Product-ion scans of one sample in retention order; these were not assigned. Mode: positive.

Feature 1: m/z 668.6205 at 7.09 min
162.8848	34
184.8680	25
283.2508	999
284.2530	161
284.8020	24
309.2658	38
311.2834	939
312.2862	234
507.4410	24
551.4980	51
622.0236	44
627.3979	25
668.6214	285

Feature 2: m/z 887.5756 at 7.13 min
299.2495	13
434.2820	9
617.3112	38
645.3431	52
646.3506	43
673.3806	15
887.5752	999

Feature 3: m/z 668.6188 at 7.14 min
119.0577	28
163.9885	44
283.2509	803
284.2526	155
309.2670	50
311.2839	999
312.2876	146
551.4927	33
622.0168	31
666.6082	28
668.6189	194

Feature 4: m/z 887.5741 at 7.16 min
123.0889	13
284.7997	24
617.3159	28
618.3173	22
631.3234	14
645.3481	87
646.3468	17
673.3629	12
887.5749	999

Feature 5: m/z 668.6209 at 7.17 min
71.0514	32
120.9388	35
283.2496	999
284.2511	219
285.2562	36
309.2631	40
311.2836	986
312.2865	228
313.2874	43
355.1330	34
551.5023	75
622.0328	44
668.6212	478

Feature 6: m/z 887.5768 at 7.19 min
285.2313	18
617.3148	42
631.3252	42
632.3416	12
645.3463	32
646.3421	11
659.3578	25
674.3810	15
887.5766	999

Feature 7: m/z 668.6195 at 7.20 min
119.0583	36
120.9379	33
123.0140	55
283.2510	999
284.2557	198
284.7992	39
311.2834	667
312.2875	233
622.0316	32
668.6190	347

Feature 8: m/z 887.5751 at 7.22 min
365.0929	22
617.3079	17
631.3359	20
645.3389	34
646.3474	24
887.5746	999

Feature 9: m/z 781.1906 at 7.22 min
284.9964	35
299.0497	60
300.0542	40
355.0606	78
356.0580	44
357.0555	133
358.0595	27
359.0196	25
360.0190	42
361.0238	28
371.0928	23
373.0841	22
431.0793	33
781.1895	999

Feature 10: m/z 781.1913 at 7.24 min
223.0430	39
284.9944	32
299.0500	85
300.0516	35
301.0484	33
355.0627	76
356.0614	77
357.0609	94
359.0234	42
360.0209	27
361.0212	29
373.0819	25
431.0831	32
781.1919	999

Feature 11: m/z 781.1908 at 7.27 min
223.0461	58
284.9947	42
299.0493	42
300.0541	39
301.0471	36
355.0578	98
356.0598	64
357.0594	101
358.0611	30
359.0186	47
360.0215	29
373.0920	30
431.0804	33
781.1907	999

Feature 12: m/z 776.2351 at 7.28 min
167.0336	145
223.0465	286
225.0251	140
281.0387	107
284.9972	219
299.0494	445
300.0534	106
355.0604	999
356.0608	280
357.0597	216
359.0189	413
371.0920	203
372.0933	122
429.0814	200

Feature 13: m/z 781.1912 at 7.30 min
223.0465	26
225.0255	25
299.0509	44
300.0503	27
301.0488	40
355.0625	102
356.0614	86
357.0612	80
358.0509	22
359.0202	31
360.0219	39
361.0204	25
431.0868	21
781.1905	999

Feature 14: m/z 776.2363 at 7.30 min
223.0464	331
225.0234	144
281.0380	213
284.9941	254
299.0509	319
300.0499	167
341.0087	128
355.0611	999
356.0627	459
357.0598	253
359.0179	455
371.0918	265
429.0858	212
430.0800	132

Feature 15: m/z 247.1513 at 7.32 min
80.9149	23
83.0277	54
107.0312	65
120.0532	39
124.0598	999
125.0624	52
148.0628	206
149.0668	34
165.0911	131
189.0923	27

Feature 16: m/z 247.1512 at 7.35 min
83.0267	42
107.0311	108
120.0566	50
124.0598	999
125.0616	62
148.0625	261
149.0635	20
154.0493	32
165.0896	64
189.0977	22

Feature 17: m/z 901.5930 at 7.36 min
631.3189	23
645.3423	64
659.3785	22
901.5922	999

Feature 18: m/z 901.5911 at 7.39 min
631.3406	13
645.3446	62
659.3671	18
660.3620	15
901.5903	999

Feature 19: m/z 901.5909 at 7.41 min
299.2482	18
631.3246	25
645.3419	55
659.3552	40
901.5903	999

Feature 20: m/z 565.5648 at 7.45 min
281.2837	155
282.2664	999
283.2685	147
284.2801	57
299.2963	252
300.3011	53
309.3150	201
310.2997	953
311.3013	217
312.2977	64
327.3268	191
563.3202	43
565.5677	54

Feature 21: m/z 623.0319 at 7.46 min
289.9305	77
331.9443	115
351.9493	78
393.9632	186
413.9709	144
415.9661	132
455.9831	171
457.9795	61
475.9891	224
477.9851	378
540.0038	999
541.0053	81
558.0145	291
623.0315	986

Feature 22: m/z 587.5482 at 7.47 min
80.9140	19
90.9454	24
184.8669	31
299.2427	29
545.3551	19
558.0147	100
585.4625	24
586.0447	23
587.5477	999

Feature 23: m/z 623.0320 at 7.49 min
289.9304	68
331.9442	135
351.9510	89
393.9636	225
413.9711	150
415.9642	125
455.9822	205
457.9769	78
475.9881	208
477.9842	405
540.0042	999
541.0084	93
558.0157	326
623.0314	926

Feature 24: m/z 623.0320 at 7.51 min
289.9302	77
331.9453	136
351.9503	116
393.9627	264
413.9708	160
415.9661	145
455.9828	199
457.9781	71
475.9893	227
477.9836	402
540.0041	999
541.0059	98
558.0154	358
623.0317	968

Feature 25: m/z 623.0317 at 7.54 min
289.9309	58
331.9433	110
351.9496	72
393.9626	234
413.9698	147
415.9670	141
455.9832	217
457.9789	79
475.9893	215
477.9850	374
540.0033	999
541.0077	121
558.0151	351
623.0320	946

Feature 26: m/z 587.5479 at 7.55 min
196.9754	29
311.2429	29
558.0175	134
587.5484	999

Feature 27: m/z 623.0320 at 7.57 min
289.9313	71
331.9428	130
351.9496	102
393.9629	214
413.9687	160
415.9660	143
455.9812	179
457.9783	70
475.9887	219
477.9836	354
540.0034	999
541.0039	80
558.0154	314
623.0315	903

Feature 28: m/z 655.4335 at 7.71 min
163.9859	25
196.9752	34
255.1186	30
283.2496	97
297.2542	29
298.2708	25
311.2813	50
417.2402	47
445.2669	317
446.2672	61
460.2896	999
461.2932	243
517.4171	37
655.4348	878

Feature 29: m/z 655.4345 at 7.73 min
226.9345	34
255.1229	35
269.2379	26
283.2529	57
417.2350	34
418.2369	30
445.2681	312
446.2677	114
460.2908	879
461.2920	349
462.2986	81
495.4385	48
653.2719	28
655.4343	999

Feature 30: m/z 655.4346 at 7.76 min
228.1292	20
255.1222	27
283.2461	27
311.2845	20
417.2336	45
443.2869	42
445.2677	323
446.2719	144
460.2906	893
461.2931	325
462.2979	59
478.3024	38
479.3022	24
655.4335	999

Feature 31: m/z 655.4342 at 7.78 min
228.1332	20
255.1228	27
283.2482	56
297.2686	22
417.2329	31
445.2648	342
446.2698	120
447.2701	33
460.2903	999
461.2935	312
462.2983	45
655.4335	966

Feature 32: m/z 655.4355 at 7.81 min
283.2489	62
297.2686	31
311.2878	50
417.2357	35
443.2864	43
444.2932	29
445.2661	341
446.2712	76
447.2747	24
460.2898	999
461.2945	375
462.2956	62
478.3044	23
655.4344	894

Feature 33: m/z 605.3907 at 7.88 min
80.9154	186
82.9097	142
158.9435	122
216.9111	133
437.1821	171
535.4304	999
536.4385	315
547.4311	335
602.5179	179
603.3084	125
603.3447	133
603.4162	252

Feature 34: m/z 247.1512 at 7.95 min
83.0278	46
107.0312	120
124.0596	999
125.0619	75
148.0626	248
154.0511	26
165.0906	87

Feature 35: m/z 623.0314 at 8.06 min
269.9221	53
331.9451	126
351.9514	121
393.9639	239
413.9685	130
415.9664	166
455.9818	202
457.9792	79
475.9884	209
477.9836	420
540.0040	955
541.0070	78
558.0157	313
623.0310	999

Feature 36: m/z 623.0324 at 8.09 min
289.9291	80
290.9147	51
331.9438	124
351.9531	97
393.9642	192
413.9716	159
415.9656	92
455.9825	173
475.9890	222
477.9846	326
540.0045	999
541.0057	94
558.0145	317
623.0316	858

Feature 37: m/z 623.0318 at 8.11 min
125.9642	62
289.9299	68
331.9451	146
351.9495	63
393.9640	210
413.9707	156
415.9680	125
455.9841	167
475.9906	210
477.9844	435
540.0038	999
541.0082	76
558.0143	326
623.0319	940

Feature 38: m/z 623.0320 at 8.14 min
289.9294	58
331.9451	127
351.9503	93
353.9489	87
393.9626	190
413.9686	179
415.9631	149
455.9841	184
475.9894	198
477.9869	399
540.0046	999
541.0029	77
558.0172	397
623.0325	892

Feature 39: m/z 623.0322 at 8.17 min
287.9339	66
289.9297	74
331.9450	117
351.9515	75
393.9630	298
413.9717	145
415.9650	180
455.9819	211
475.9887	222
477.9854	417
540.0035	991
541.0054	120
558.0140	322
623.0318	999

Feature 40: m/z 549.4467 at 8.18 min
158.9391	155
546.4844	205
547.3051	151
549.4457	999

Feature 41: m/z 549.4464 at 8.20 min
90.9452	196
549.4482	999

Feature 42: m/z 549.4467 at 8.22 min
90.9487	125
158.9441	133
546.4829	163
547.2117	125
547.3066	206
549.4455	999

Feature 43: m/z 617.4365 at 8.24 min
90.9454	80
289.9307	63
331.9421	138
393.9644	217
413.9775	76
415.9700	80
455.9839	171
475.9933	277
477.9857	303
540.0047	999
541.0052	81
549.4459	958
550.4513	331
558.0132	347

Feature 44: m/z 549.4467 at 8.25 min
271.2154	98
546.4800	105
547.2155	97
549.4482	999

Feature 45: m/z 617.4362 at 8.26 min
90.9438	52
331.9426	60
393.9615	231
413.9716	136
415.9656	62
455.9810	171
475.9900	164
477.9861	326
540.0041	999
549.4450	936
550.4490	368
551.4578	57
558.0165	308
615.5721	84

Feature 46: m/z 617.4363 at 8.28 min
291.9250	63
331.9424	104
351.9489	115
393.9631	248
413.9694	151
415.9636	102
455.9843	192
457.9776	71
475.9887	204
477.9867	358
540.0026	999
549.4455	736
550.4510	329
558.0143	252

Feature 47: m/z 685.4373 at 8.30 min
549.4470	9
685.4370	999

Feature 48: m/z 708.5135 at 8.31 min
439.1978	161
440.1990	73
495.2630	999
496.2642	224
549.4460	60
551.3282	966
552.3287	434
575.4689	118
607.3918	998
608.3966	455
609.4005	141
663.4528	619
664.4584	345
665.4644	89

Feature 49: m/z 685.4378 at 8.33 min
549.4496	6
685.4382	999

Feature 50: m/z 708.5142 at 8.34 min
439.2006	133
495.2644	999
496.2676	344
497.2679	69
551.3283	758
552.3285	377
553.3322	81
575.4709	78
607.3901	717
608.3953	412
609.3995	79
663.4540	668
664.4579	303
665.4606	100

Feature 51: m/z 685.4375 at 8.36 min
685.4378	999

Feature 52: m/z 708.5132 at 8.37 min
439.1997	214
495.2624	874
496.2656	233
497.2750	69
551.3276	999
552.3269	383
553.3416	83
575.4653	61
607.3916	834
608.3928	414
609.4018	133
663.4557	680
664.4570	290
665.4606	56

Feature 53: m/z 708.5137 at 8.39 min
439.1979	204
440.2065	64
495.2632	999
496.2679	398
551.3269	918
552.3292	325
553.3335	97
563.4572	55
607.3906	956
608.3947	504
609.3960	67
663.4554	687
664.4548	433
665.4603	65

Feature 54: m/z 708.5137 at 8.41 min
439.1971	165
440.2016	40
495.2614	993
496.2659	279
497.2718	59
551.3264	999
552.3281	341
553.3299	101
607.3914	841
608.3938	401
609.3911	104
663.4557	665
664.4581	338
665.4691	60

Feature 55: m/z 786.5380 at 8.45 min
105.0407	233
122.0689	407
124.0602	999
125.0615	120
495.2632	202
496.2687	122
551.3256	321
552.3281	157
553.3310	53
563.4594	49
607.3925	306
608.4021	81
663.4564	189
664.4639	101

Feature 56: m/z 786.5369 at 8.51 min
105.0398	208
107.9368	47
122.0696	292
124.0601	999
125.0583	100
439.1955	51
495.2647	225
496.2585	68
551.3276	268
552.3286	70
563.4646	105
607.3875	187
608.3922	133
663.4551	176

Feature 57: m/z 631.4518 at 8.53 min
90.9437	40
226.9338	31
299.2480	32
355.0567	27
563.4617	999
564.4670	397
565.4677	122
629.4621	26

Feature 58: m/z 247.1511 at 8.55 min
107.0314	109
124.0599	999
125.0610	43
148.0627	209
165.0918	64
189.0955	30

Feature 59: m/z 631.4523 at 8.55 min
90.9452	57
271.2072	33
563.4613	999
564.4655	352
565.4676	104

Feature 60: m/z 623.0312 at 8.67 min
289.9284	66
331.9436	91
351.9517	107
353.9446	64
393.9608	217
413.9718	198
415.9689	99
455.9827	172
475.9872	196
477.9859	315
540.0021	999
541.0104	152
558.0158	327
623.0314	895

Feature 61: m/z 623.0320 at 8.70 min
311.9352	54
331.9424	79
351.9519	68
393.9653	193
413.9706	133
415.9640	137
455.9828	181
475.9901	231
476.9963	45
477.9846	326
540.0037	999
541.0027	96
558.0145	292
623.0343	788

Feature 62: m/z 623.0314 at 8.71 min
289.9310	107
331.9457	106
351.9535	92
393.9628	207
413.9691	126
415.9669	82
455.9804	103
457.9799	84
475.9925	203
477.9847	295
540.0043	999
541.0055	88
558.0161	311
623.0304	939

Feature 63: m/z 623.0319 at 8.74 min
289.9296	87
331.9415	100
351.9526	85
393.9654	209
413.9688	103
415.9646	145
455.9838	191
475.9896	233
477.9853	342
478.9843	71
540.0026	999
541.0070	88
558.0186	315
623.0320	866

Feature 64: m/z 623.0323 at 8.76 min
331.9445	177
351.9466	74
353.9459	66
373.9593	72
393.9630	246
413.9697	190
415.9688	169
455.9835	224
475.9898	256
477.9872	331
540.0048	999
541.0087	142
558.0156	373
623.0302	957

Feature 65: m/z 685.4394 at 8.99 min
90.9439	63
158.9401	52
216.9051	42
226.9315	51
283.2493	34
297.2657	46
311.2822	60
682.6246	34
683.3733	33
685.4366	999

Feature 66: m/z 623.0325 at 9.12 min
289.9286	74
331.9426	126
353.9452	63
393.9641	209
413.9684	139
415.9669	131
455.9812	222
457.9814	90
475.9887	244
477.9859	375
540.0043	999
541.0080	91
558.0151	321
623.0319	990

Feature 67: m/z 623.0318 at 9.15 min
289.9299	69
331.9433	144
351.9508	70
393.9638	215
413.9685	118
415.9628	127
455.9828	168
457.9810	58
475.9890	228
477.9839	449
540.0025	983
541.0049	131
558.0138	264
623.0315	999

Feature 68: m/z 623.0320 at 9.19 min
289.9327	63
331.9437	160
351.9493	82
353.9447	59
393.9632	220
413.9713	139
415.9660	153
455.9830	225
475.9880	258
477.9848	369
540.0028	866
541.0078	117
558.0138	330
623.0309	999

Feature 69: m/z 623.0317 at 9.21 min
289.9323	62
331.9415	121
351.9524	81
353.9449	50
393.9619	165
413.9692	114
415.9667	151
455.9817	154
475.9900	202
477.9866	371
540.0040	929
541.0076	88
558.0162	288
623.0313	999

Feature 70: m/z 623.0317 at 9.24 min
226.9328	65
289.9320	60
331.9435	91
393.9632	185
413.9696	134
415.9671	104
455.9824	204
457.9767	69
475.9895	181
477.9849	302
540.0028	999
541.0067	72
558.0120	271
623.0301	912

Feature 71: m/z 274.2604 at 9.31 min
88.0443	72
102.0605	44
106.0558	104
220.8642	44
254.2356	104
256.2475	144
274.2596	999

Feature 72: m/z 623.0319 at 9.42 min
289.9313	70
291.9252	50
331.9427	127
351.9502	95
393.9636	209
413.9706	125
415.9677	128
455.9825	177
475.9893	223
477.9859	361
540.0038	999
541.0065	97
558.0154	317
623.0319	918

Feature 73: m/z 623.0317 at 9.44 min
289.9312	63
331.9431	127
351.9505	108
353.9473	65
393.9631	245
413.9714	132
415.9666	130
455.9815	193
475.9897	204
477.9854	377
540.0036	999
541.0057	88
558.0148	332
623.0309	913

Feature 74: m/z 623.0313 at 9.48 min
289.9307	60
331.9430	100
351.9501	81
393.9631	218
413.9699	151
415.9665	137
455.9826	178
457.9780	64
475.9882	233
477.9847	385
540.0038	994
541.0043	105
558.0150	324
623.0311	999

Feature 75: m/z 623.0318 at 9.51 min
289.9298	52
331.9435	98
351.9507	91
393.9632	206
413.9709	122
415.9665	125
455.9811	190
457.9804	56
475.9900	190
477.9851	364
540.0041	999
541.0078	100
558.0153	291
623.0319	964

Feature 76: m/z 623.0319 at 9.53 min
289.9314	75
331.9438	117
351.9504	81
393.9633	225
413.9699	116
415.9671	121
455.9819	204
457.9783	64
475.9897	213
477.9861	406
540.0041	999
541.0052	94
558.0152	329
623.0312	965

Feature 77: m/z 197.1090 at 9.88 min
70.0303	396
72.0471	73
98.0295	482
100.0446	148
111.9984	88
124.0857	312
130.9760	68
137.0444	101
141.1154	174
153.0436	115
154.0498	999
155.0563	69
169.1108	237
197.1085	279

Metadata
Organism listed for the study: Skin microbe isolates
Instrument: impact HD
Sample: extract: SPE HLB, 100% MeOH elution; medium: TSB; material: culture extract of skin isolate; setting: human skin isolate
Data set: Human Skin Microbiome Isolates
Keywords: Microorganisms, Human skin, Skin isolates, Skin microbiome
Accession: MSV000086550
